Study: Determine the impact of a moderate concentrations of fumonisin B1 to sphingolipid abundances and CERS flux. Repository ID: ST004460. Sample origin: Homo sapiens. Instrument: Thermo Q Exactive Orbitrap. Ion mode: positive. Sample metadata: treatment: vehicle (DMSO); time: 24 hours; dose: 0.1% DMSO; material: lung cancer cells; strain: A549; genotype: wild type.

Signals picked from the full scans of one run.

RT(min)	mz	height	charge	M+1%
1.47	572.656	2.5e5	-	-
1.47	622.544	2.1e5	-	-
1.47	562.588	2.1e5	-	-
1.47	540.739	2.0e5	-	-
1.47	574.653	1.7e5	-	-
1.48	338.824	1.0e6	-	-
1.48	396.783	1.0e6	-	-
1.48	478.786	7.9e5	-	-
1.48	364.865	4.0e5	-	-
1.48	594.703	3.3e5	-	-
1.48	678.703	2.9e5	-	-
1.48	246.170	2.0e5	-	-
1.48	566.582	2.0e5	-	-
1.48	624.541	1.8e5	-	-
1.48	528.674	1.8e5	-	-
1.48	680.700	1.7e5	-	-
1.49	278.868	1.6e6	-	-
1.49	422.824	6.7e5	-	-
1.49	446.671	5.1e5	-	-
1.49	476.789	5.1e5	-	-
1.49	390.709	4.7e5	-	-
1.49	558.792	4.1e5	-	-
1.49	412.757	3.8e5	-	-
1.49	654.659	2.5e5	-	-
1.49	348.013	2.2e5	-	-
1.49	397.147	1.8e5	-	-
1.49	393.083	1.5e5	-	-
1.50	280.865	1.6e6	-	-
1.50	420.827	1.5e6	-	-
1.50	220.910	1.5e6	-	-
1.50	222.907	1.3e6	-	-
1.50	418.830	1.2e6	-	-
1.50	336.827	7.9e5	-	-
1.50	398.780	6.6e5	-	-
1.50	282.862	4.9e5	-	-
1.50	450.665	3.1e5	-	-
1.50	386.715	3.1e5	-	-
1.50	534.748	2.7e5	-	-
1.50	458.735	2.4e5	-	-
1.50	702.748	2.4e5	-	-
1.50	328.756	2.3e5	-	-
1.50	652.662	2.2e5	-	-
1.50	592.706	2.2e5	-	-
1.50	554.716	2.2e5	-	-
1.50	472.712	2.2e5	-	-
1.50	530.671	1.6e5	-	-
1.50	712.617	1.6e5	-	-
1.50	502.830	9.6e5	-	-
1.50	454.741	6.5e5	-	-
1.50	272.795	5.9e5	-	-
1.50	536.745	5.7e5	-	-
1.50	340.821	5.3e5	-	-
1.50	296.839	3.6e5	-	-
1.50	596.700	3.4e5	-	-
1.50	620.745	3.3e5	-	-
1.50	400.777	2.3e5	-	-
1.50	306.958	1.9e5	-	-
1.50	510.703	1.9e5	-	-
1.50	612.674	1.6e5	-	-
1.51	442.875	1.6e6	1	8
1.51	436.801	5.3e5	-	-
1.51	538.742	4.3e5	-	-
1.51	330.753	3.7e5	-	-
1.51	640.795	2.9e5	-	-
1.51	470.715	2.8e5	-	-
1.51	516.694	2.1e5	-	-
1.51	492.763	2.0e5	-	-
1.51	734.665	1.9e5	-	-
1.52	362.868	1.3e6	-	-
1.52	378.842	4.4e5	-	-
1.52	514.697	4.1e5	-	-
1.52	376.845	3.9e5	-	-
1.52	438.798	3.0e5	-	-
1.52	552.719	2.7e5	-	-
1.52	736.662	1.9e5	-	-
1.53	434.804	3.8e5	-	-
1.53	700.751	3.2e5	-	-
1.53	354.798	2.9e5	-	-
1.53	528.872	2.7e5	-	-
1.53	306.907	2.1e5	-	-
1.54	386.913	1.5e6	-	-
1.54	360.871	1.3e6	-	-
1.54	500.833	7.6e5	-	-
1.54	480.783	5.4e5	-	-
1.54	562.786	4.2e5	-	-
1.54	516.807	3.2e5	-	-
1.54	676.706	2.8e5	-	-
1.54	274.964	2.7e5	-	-
1.54	352.801	2.3e5	-	-
1.54	410.759	2.2e5	-	-
1.54	370.900	2.0e5	-	-
1.54	430.856	1.8e5	-	-
1.54	610.677	1.6e5	-	-
1.55	302.913	1.9e6	1	4
1.55	444.872	1.6e6	1	8
1.55	236.884	8.2e5	-	-
1.55	238.881	6.7e5	-	-
1.55	560.789	6.7e5	-	-
1.55	582.836	5.1e5	-	-
1.55	642.792	4.7e5	-	-
